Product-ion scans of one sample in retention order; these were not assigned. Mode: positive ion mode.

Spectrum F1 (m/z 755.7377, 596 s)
peak_mz: 682.6562,566.5156,538.4880,537.4838,524.4758,523.4659,523.4467,510.4586,509.4559,496.4420,495.4364,482.4276,481.4244,468.4131,467.4113,409.3832,211.2036
Intensity: 4,4,24,9,44,14,3,100,46,62,36,57,25,4,5,3,4

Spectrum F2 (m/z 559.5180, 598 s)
peak_mz: 559.5179,524.0825,522.9857,522.9636,499.1907,477.2001,455.0177,452.9478,365.2646,365.1328,239.0035,195.0365,186.9983,123.1156,95.0874
Intensity: 100,1,2,1,1,1,5,1,2,8,2,2,1,3,1

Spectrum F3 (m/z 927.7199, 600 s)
peak_mz: 927.7299,881.7370,867.5623,827.6363,815.6144,783.6413,782.6405,781.6210,771.6057,769.5920,755.5640,742.6124,727.5858,658.5287,599.4957,546.0114,545.5037,59.0630
Intensity: 100,8,13,32,4,10,18,4,49,7,5,7,8,5,7,8,8,4

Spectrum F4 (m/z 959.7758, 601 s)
peak_mz: 959.7783,901.8708,550.4799,545.5093,217.0168,195.0338,97.0830,97.0730,59.0638
Intensity: 100,1,2,2,2,5,1,1,6

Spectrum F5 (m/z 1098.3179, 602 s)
peak_mz: 1098.3171,1062.8799,994.4290,899.7275,797.6588,59.0618
Intensity: 100,2,2,2,1,4

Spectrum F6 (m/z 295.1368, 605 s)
peak_mz: 295.1375,237.0833,195.0353,152.9910,134.9783,116.9683
Intensity: 2,100,85,3,7,54

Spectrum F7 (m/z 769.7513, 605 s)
peak_mz: 767.2911,767.2220,696.6683,630.6108,552.5039,551.5001,538.4914,524.4706,523.4709,510.4586,509.4545,496.4407,495.4390,468.4103,467.4098,123.1165
Intensity: 3,3,14,3,24,10,6,100,47,22,12,73,45,5,3,2

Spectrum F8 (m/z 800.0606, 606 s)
peak_mz: 800.0684,742.0005,726.7058,725.6993,606.0753,571.4699,557.4347,546.0120,545.9847,545.4703,543.4438,412.0485,411.0490,218.0174,217.0171,59.0626
Intensity: 100,10,32,4,15,7,4,5,5,5,7,26,21,6,27,11

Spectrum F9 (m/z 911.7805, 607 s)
peak_mz: 911.7728,864.6086,853.8588,850.5423,837.7919,836.5403,836.5178,818.5207,726.5759,594.2635,580.2380,566.5110,123.1136,59.0636
Intensity: 100,1,2,1,1,2,1,2,2,1,1,2,1,4

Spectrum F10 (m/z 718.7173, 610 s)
peak_mz: 718.7123,701.6600,603.5494,603.5233,184.0743,161.1350,59.0641
Intensity: 100,5,7,15,2,3,12

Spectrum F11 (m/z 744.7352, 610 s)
peak_mz: 744.7292,727.5189,684.3951,629.5311,184.0733,59.0638
Intensity: 100,1,7,11,4,9

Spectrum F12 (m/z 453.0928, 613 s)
peak_mz: 453.0937,392.9706,332.9682,259.0638,222.9655,217.0175
Intensity: 28,6,3,100,6,41

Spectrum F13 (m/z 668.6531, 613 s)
peak_mz: 668.6465,651.6516,651.6318,651.6069,549.5553,423.4164,409.3965,395.3840,381.3597,353.3464,311.2936,221.2250,138.1390,128.0406,103.0798,83.0906
Intensity: 100,5,3,11,60,10,27,95,14,2,13,5,5,4,4,3

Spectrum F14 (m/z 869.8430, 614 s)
peak_mz: 869.8421,811.6105,796.7632,796.7411,791.7874,787.6702,787.5557,557.5148
Intensity: 100,2,3,2,1,14,1,1

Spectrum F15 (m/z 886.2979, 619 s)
peak_mz: 886.2922,877.7195,869.3981,869.3618,856.0544,803.7014,614.9008,613.8907,612.8723,582.8486,582.8248,581.8339,580.8221,564.5042,217.0183
Intensity: 100,6,1,1,2,1,2,28,2,3,3,54,6,2,1

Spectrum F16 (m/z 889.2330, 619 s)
peak_mz: 889.2328,886.3585,871.9030,853.8549,853.8178,826.9652,768.7567,728.8755,615.8942,603.5266,584.8349,59.0632
Intensity: 100,3,1,3,3,4,4,3,6,5,1,13

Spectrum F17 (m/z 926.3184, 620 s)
peak_mz: 908.7590,903.7286,821.7516,805.9976,652.5505,652.5234,626.5472,626.5013,625.4981,600.4890,580.5513,580.5238,579.5184,578.5173,538.4590,345.2789,239.2363,59.0619
Intensity: 61,12,34,12,9,24,8,15,32,8,8,100,93,52,10,8,8,15

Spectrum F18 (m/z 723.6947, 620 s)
peak_mz: 723.6924,706.4879,663.4289,551.3497,59.0617
Intensity: 100,13,13,3,11

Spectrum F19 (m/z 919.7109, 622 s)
peak_mz: 919.7037,916.3225,901.7363,901.6727,884.8173,837.7963,837.6942,798.8038,798.7519,725.6689,725.5264,725.3079,645.4994,634.8834,613.8909,596.8748,573.4874,531.2780
Intensity: 100,1,10,1,2,1,1,1,1,1,1,1,1,2,3,1,2,4

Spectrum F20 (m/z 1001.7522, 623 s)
peak_mz: 1001.7670,966.6703,941.5630,941.5262,920.6251,920.5983,919.2726,832.5408,807.5656,654.5455,649.5344,623.5086,577.5103,561.0220,560.5240,560.0217,559.5187,195.0356
Intensity: 100,2,4,2,2,6,5,2,2,2,3,4,9,2,5,7,17,6

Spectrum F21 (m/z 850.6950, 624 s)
peak_mz: 833.6936,833.6647,817.6266,815.6536,799.6329,605.5394,604.5398,579.5193,578.5200,577.5096,576.5074,575.5026,553.5098,552.5018,551.4918,550.4886,549.4850,547.3437
Intensity: 7,14,15,44,13,12,11,47,63,100,66,21,10,13,73,70,27,8

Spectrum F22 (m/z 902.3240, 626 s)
peak_mz: 902.3232,828.7606,628.5487,614.8787,613.8895,612.9159,604.5303,603.5505,602.5187,601.5113,598.8616,597.8604,597.8077,596.8654,578.5060
Intensity: 100,1,1,3,23,1,3,1,9,10,2,53,1,8,2

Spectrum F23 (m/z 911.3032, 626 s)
peak_mz: 911.2964,908.3597,907.9811,828.7180,797.8126,797.7859,637.5136,612.8805,611.8667,610.8772,609.8653,609.8479,608.8539,607.8530,606.8455,597.8751,565.5357,565.5125
Intensity: 100,1,1,2,1,3,2,4,6,14,7,3,14,16,13,1,2,3

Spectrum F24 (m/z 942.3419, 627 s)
peak_mz: 942.3445,924.8118,910.8455,606.8445,59.0631
Intensity: 100,9,51,7,36

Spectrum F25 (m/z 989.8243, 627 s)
peak_mz: 989.8193,929.7129,929.6817,924.3205,923.3167,921.2808,907.7430,795.7727,613.8684,573.5438,229.0313,195.0399,88.0762,59.0622
Intensity: 100,5,1,1,2,1,2,12,1,1,1,2,1,4

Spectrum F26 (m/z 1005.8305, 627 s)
peak_mz: 1005.8408,924.3041,923.3025,920.2787,811.7957,769.7601,637.4816,634.8661,613.9055
Intensity: 12,4,100,2,94,5,3,2,3

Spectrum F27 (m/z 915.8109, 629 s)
peak_mz: 915.8072,614.8909,613.8893,612.8832,611.8775,610.8710,609.8648
Intensity: 11,3,23,63,100,87,7

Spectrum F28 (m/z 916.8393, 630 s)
peak_mz: 614.8937,613.8897,612.8840,611.8774,610.8718
Intensity: 4,42,98,100,9

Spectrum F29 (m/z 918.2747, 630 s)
peak_mz: 915.3922,615.8937,614.8960,613.8879,612.8832,611.8901
Intensity: 3,3,29,100,35,5

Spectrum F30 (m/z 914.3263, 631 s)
peak_mz: 914.3204,911.3811,614.8930,613.8896,612.8830,611.8771,610.8713,609.8644,608.8586
Intensity: 100,2,2,12,29,46,58,52,6

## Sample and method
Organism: Mus musculus
This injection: method: positive ion mode; health: control; genotype: db/m control; material: Retina
Project: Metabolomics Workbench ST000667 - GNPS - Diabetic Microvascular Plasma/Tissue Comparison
